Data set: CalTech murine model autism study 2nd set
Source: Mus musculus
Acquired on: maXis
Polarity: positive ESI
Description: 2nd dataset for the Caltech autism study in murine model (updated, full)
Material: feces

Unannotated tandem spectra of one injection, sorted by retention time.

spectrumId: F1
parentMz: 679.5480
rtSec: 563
mass: [349.2709,353.2655,350.2721,354.2657,677.4917,537.4871,351.2296,351.2863]
abundance: [100.0,56.5,30.7,6.6,5.7,4.8,4.8,4.3]

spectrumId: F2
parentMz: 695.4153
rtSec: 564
mass: [695.4144,367.1945,693.4864,612.3276,693.4056,692.4667,368.1955,339.2931,385.1958,641.3217,597.3068,282.2742,133.1015,363.2549,613.3362,367.1467,184.0693,528.4026,284.1643,647.3984,261.0729,369.2018,693.5621,371.1827,380.2645,277.0757,691.7441,314.2645]
abundance: [100.0,14.4,4.7,4.5,4.2,3.9,3.0,2.9,2.9,2.9,2.9,2.8,2.4,2.3,2.2,2.1,1.9,1.9,1.8,1.8,1.7,1.7,1.6,1.6,1.6,1.5,1.5,1.4]

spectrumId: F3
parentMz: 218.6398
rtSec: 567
mass: [149.0103,167.0256,207.1307,131.0011,81.0707,135.1172,95.0504,147.8467,133.0106,194.0770,198.1310,161.1290,191.1071,95.0826,165.0461,172.9507,135.0253,121.0979,155.1405,159.1190,147.1102,176.1503,112.9902,166.9574,216.1353,98.9760,217.1258,202.1508]
abundance: [100.0,59.9,58.0,50.7,22.7,18.4,16.9,16.4,15.9,15.5,15.0,14.5,14.5,13.5,13.5,13.0,12.6,11.1,11.1,11.1,10.1,9.7,9.2,9.2,9.2,8.7,8.7,8.2]

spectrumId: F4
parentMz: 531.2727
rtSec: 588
mass: [119.0850,531.2748,263.1308,133.0645,397.1962,235.1476,411.1707,528.3569,120.0881,487.3377,529.3538,233.1510,119.0642,188.0804,356.2902,337.1983,494.1777,135.1201,155.0033,173.1258,487.2489,494.3700,508.9940,469.4387,521.3948,202.1600,253.1748,344.2132]
abundance: [100.0,22.6,17.3,10.2,9.5,8.3,8.0,8.0,7.7,6.9,6.9,6.8,6.6,5.6,5.6,5.3,5.0,4.8,4.8,4.7,4.5,4.5,4.5,4.4,4.4,4.2,4.2,4.2]

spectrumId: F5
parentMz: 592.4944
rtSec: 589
mass: [592.4932,298.3105,487.2533,531.2411,299.3145,321.2023,473.2347,532.2470,265.1381,575.4861,445.1989,488.2429,533.2558,184.0762,476.2650,589.2520,445.2339,590.3761,459.2149,211.1514,516.2415,589.4293,221.1133,474.2322,131.0871,193.1346,532.1548,590.4500]
abundance: [100.0,50.7,15.8,10.5,8.3,7.2,7.2,6.4,5.8,4.9,4.8,4.8,4.7,4.4,4.3,4.1,3.9,3.8,3.6,3.5,3.5,3.4,3.2,3.2,3.1,3.0,3.0,3.0]

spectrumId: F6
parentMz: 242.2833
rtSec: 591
mass: [242.2859,170.9960,190.0006,151.0744,210.0031,210.9247,218.0122,217.9579,233.0436,116.9857,225.2093]
abundance: [100.0,5.5,4.8,4.4,4.4,4.4,4.4,3.6,3.6,3.4,3.2]

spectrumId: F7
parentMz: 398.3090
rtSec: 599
mass: [398.3073,137.0590,177.0899,283.2448,191.1032,163.0752,193.1191,95.0855,275.2005,263.2705,123.1168,159.1183]
abundance: [100.0,61.6,37.2,11.9,7.6,5.1,4.6,3.9,3.5,2.9,2.6,2.5]

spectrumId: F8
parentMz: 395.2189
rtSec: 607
mass: [367.1974,372.2059,349.1823,393.2964,189.0081,331.1785,313.1646,177.0039,374.2012,174.9877,190.9967,350.1925,354.1942,143.0026,176.9887,178.9962,395.2143,145.0146,368.2035,155.0099,201.0139,369.1812,209.0817,375.2177,311.1513,347.2616,373.2018,147.0008]
abundance: [100.0,66.7,52.0,43.9,36.5,36.1,27.4,19.8,18.0,16.7,16.3,15.9,15.9,15.0,13.5,13.3,13.3,12.6,12.4,11.5,11.1,10.9,10.0,9.8,9.6,9.6,9.6,9.4]

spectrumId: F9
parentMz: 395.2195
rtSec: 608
mass: [367.1980,189.0047,372.2012,349.1892,173.0118,393.2907,331.1762,177.0044,174.9910,374.1918,393.3563,176.9833,313.1597,351.1801,283.2441,116.9681,199.0254,309.1531,373.2118,209.0806,187.0291,193.0473,142.9964,354.2004,215.0568,369.1947,390.2126,390.2351]
abundance: [100.0,36.2,31.7,31.0,26.9,26.2,24.9,18.3,17.2,15.4,15.2,13.1,11.8,11.5,11.3,10.9,10.6,10.6,10.4,10.2,10.0,9.7,9.5,9.3,9.1,8.6,8.1,7.9]

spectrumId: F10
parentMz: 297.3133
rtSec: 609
mass: [257.2461,239.2341,276.1609,85.0996,275.2554,97.0931,123.1173,109.0987,111.1187,148.9835,175.0369,243.1377,149.9604,137.1350,284.1825,235.9279,141.1626,229.2263,202.0691,279.2014,153.1655,274.1075,295.1521,168.0429,253.9096,159.1053,242.1616,292.6972]
abundance: [100.0,41.7,25.1,19.3,19.3,15.4,14.3,12.4,12.4,12.4,12.4,12.4,11.2,10.8,10.4,10.0,9.6,9.6,9.3,8.9,8.5,8.5,8.5,7.3,7.3,7.0,7.0,7.0]

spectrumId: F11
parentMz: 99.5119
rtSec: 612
mass: [97.0077,77.9959,88.0056,91.0100]
abundance: [100.0,36.8,36.8,32.2]

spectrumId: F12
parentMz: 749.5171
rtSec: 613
mass: [749.5160,407.2387,365.2638,747.4995,184.0760,393.3055,279.1702,747.5466,746.5266,746.4739,363.2436,408.2512,465.3314,366.2650,729.1185,305.2489,223.1192,286.1799,133.0882,423.3040,495.3256,704.6109,745.4818,323.1914,394.3017,558.3716,231.2291,575.4771]
abundance: [100.0,21.8,17.3,9.9,9.2,6.4,5.4,5.3,4.8,4.4,4.3,4.1,3.7,3.5,3.4,3.2,3.1,2.9,2.8,2.8,2.8,2.8,2.8,2.8,2.7,2.7,2.6,2.6]
